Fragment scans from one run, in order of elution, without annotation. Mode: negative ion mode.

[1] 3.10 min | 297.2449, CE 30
54.0200,21
70.8960,25
159.0681,23
297.2467,100

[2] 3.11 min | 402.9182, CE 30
128.3700,59
130.1542,65
158.9794,71
174.9567,100

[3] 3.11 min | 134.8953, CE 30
56.1891,7
57.1392,7
124.2446,7
134.8953,100

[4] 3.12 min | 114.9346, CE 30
93.9700,11
102.9891,11
114.9346,100

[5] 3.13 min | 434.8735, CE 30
137.5840,15
174.9572,100

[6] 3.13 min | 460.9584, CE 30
68.3441,85
75.3072,89
78.6115,84
113.4970,84
169.2908,100

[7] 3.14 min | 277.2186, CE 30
54.5956,24
56.2421,27
67.5255,30
81.9403,27
98.6001,25
142.7133,25
174.3317,26
174.3504,27
174.9577,30
277.2194,100

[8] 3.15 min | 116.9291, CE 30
73.0299,2
99.9263,2
116.9292,100

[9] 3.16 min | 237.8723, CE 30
59.9949,34
118.6875,37
149.5877,32
213.2435,40
237.8723,100

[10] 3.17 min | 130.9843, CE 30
44.4894,63
52.5305,69
70.3842,61
77.7255,63
102.9897,100
106.9263,59

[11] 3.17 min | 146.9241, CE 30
44.9983,44
102.9342,37
118.9669,100

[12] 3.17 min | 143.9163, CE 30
99.9262,100
143.9164,29

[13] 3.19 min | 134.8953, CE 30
41.9392,7
134.8954,100

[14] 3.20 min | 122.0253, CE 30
57.9145,12
122.0253,100

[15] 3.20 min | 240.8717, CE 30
114.7398,27
240.8735,100

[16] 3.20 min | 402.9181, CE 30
52.1588,60
54.3365,62
63.3606,57
153.6687,64
174.9559,100
340.5118,67

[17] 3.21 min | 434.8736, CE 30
91.0126,16
119.0832,15
174.9570,100
265.2497,16
304.9160,28
335.0942,17

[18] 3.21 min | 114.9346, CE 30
46.9126,14
64.0539,13
76.0110,12
114.9347,100

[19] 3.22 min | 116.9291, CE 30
73.0299,2
99.9262,2
116.9291,100

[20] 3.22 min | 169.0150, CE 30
125.0256,100
169.0155,92

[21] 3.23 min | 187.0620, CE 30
102.3799,54
104.5396,61
125.0981,100
187.0635,61

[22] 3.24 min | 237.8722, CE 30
51.4866,26
237.8732,100

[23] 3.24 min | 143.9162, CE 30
99.9262,100
143.9162,27

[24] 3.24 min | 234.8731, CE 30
53.4451,48
53.5649,44
62.8179,43
234.8737,100

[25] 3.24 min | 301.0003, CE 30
100.9350,42
134.0294,32
237.9571,34
301.0005,100

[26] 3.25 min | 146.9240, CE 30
44.9985,33
102.9344,24
118.9669,100
124.0526,16
136.9894,16

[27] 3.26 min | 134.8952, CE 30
41.1862,7
49.3987,6
80.6138,9
134.8955,100

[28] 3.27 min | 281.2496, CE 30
58.6026,14
60.7272,14
71.4181,14
74.3503,15
211.5608,15
281.2510,100

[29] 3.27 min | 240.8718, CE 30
58.0462,20
76.9491,19
171.8766,19
240.8707,100

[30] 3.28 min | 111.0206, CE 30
41.9988,30
107.1256,14
111.0203,100

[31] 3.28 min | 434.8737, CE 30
64.1761,14
121.2685,14
153.8602,16
162.6795,16
174.9566,100
362.7701,19
395.5864,15

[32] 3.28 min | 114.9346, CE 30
43.0566,10
49.5754,11
80.8174,10
85.8468,12
102.9897,13
114.9346,100

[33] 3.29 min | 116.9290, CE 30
73.0299,2
99.9261,2
116.9291,100

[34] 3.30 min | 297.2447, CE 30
83.7691,30
85.1242,24
106.2238,29
182.1483,30
187.9371,26
297.2466,100

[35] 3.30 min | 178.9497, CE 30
124.0924,38
126.0553,40
129.1367,49
150.9550,100

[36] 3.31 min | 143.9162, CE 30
99.9262,100
143.9162,28

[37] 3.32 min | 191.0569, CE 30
53.8948,56
129.0207,100
129.0570,62
173.0466,98
191.0587,67

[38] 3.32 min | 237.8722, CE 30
64.8864,40
64.9586,40
72.6601,38
134.4114,39
160.3171,39
237.8727,100

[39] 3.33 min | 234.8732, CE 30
137.8047,73
155.6761,82
234.8749,100

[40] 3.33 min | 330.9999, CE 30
58.6409,89
81.3811,93
90.4130,84
152.2195,100

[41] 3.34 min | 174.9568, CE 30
44.9984,20
118.9669,9
146.9618,100
174.9568,8

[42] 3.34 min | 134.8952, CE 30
130.9251,6
134.8953,100

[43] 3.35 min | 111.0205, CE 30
41.9989,32
111.0203,100

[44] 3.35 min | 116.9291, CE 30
73.0299,2
99.9262,2
116.9291,100

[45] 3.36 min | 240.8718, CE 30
54.0399,23
54.0676,24
85.0326,26
115.0588,26
240.8727,100

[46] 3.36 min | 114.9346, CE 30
46.2435,10
47.2675,12
62.7939,12
64.5228,12
73.8312,13
114.9346,100

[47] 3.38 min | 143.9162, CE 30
99.9263,100
143.9164,26

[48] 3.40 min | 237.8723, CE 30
100.9071,30
102.9403,30
222.0259,29
237.8737,100

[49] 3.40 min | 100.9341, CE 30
57.0349,35
59.0142,54
73.0299,100
78.1043,13
100.9343,67

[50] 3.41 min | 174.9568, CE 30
44.9984,21
118.9669,8
146.9618,100
174.9567,8

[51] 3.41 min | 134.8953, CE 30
44.9004,5
55.6951,6
63.8455,6
71.8050,6
73.5319,6
128.6388,6
134.8953,100

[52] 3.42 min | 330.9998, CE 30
83.4568,96
91.1325,93
95.4738,87
109.8333,100

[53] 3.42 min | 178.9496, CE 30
96.1344,76
125.1076,85
150.9552,100
151.1284,72
172.1361,75

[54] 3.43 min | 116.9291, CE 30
73.0298,2
99.9262,2
116.9291,100

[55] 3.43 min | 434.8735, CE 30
112.9329,11
174.9568,100
394.3439,14

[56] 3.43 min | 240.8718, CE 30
70.7353,24
128.9851,22
204.4391,21
240.8728,100

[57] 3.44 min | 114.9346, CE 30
42.6789,10
46.7927,10
52.2175,10
57.1342,10
102.9892,21
104.3112,13
104.7052,11
114.9346,100

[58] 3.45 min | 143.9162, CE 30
99.9263,100
115.9309,6
143.9164,27

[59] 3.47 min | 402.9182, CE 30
57.5792,79
63.1759,76
158.9794,100
277.0400,80

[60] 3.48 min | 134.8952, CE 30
43.0796,5
45.5802,5
53.8015,4
67.7643,5
82.7436,5
117.5263,4
134.8953,100

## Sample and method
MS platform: Thermo Orbitrap Exploris 120
Study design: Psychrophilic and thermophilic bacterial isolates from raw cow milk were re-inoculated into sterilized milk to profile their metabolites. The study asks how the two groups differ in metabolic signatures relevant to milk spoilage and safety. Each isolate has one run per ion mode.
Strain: isolate A40
Treatment: psychrophilic isolate inoculated, 6.5 C for 10 days
Material: sterilized milk culture
Method: negative ion mode
Group: psychrophile
Data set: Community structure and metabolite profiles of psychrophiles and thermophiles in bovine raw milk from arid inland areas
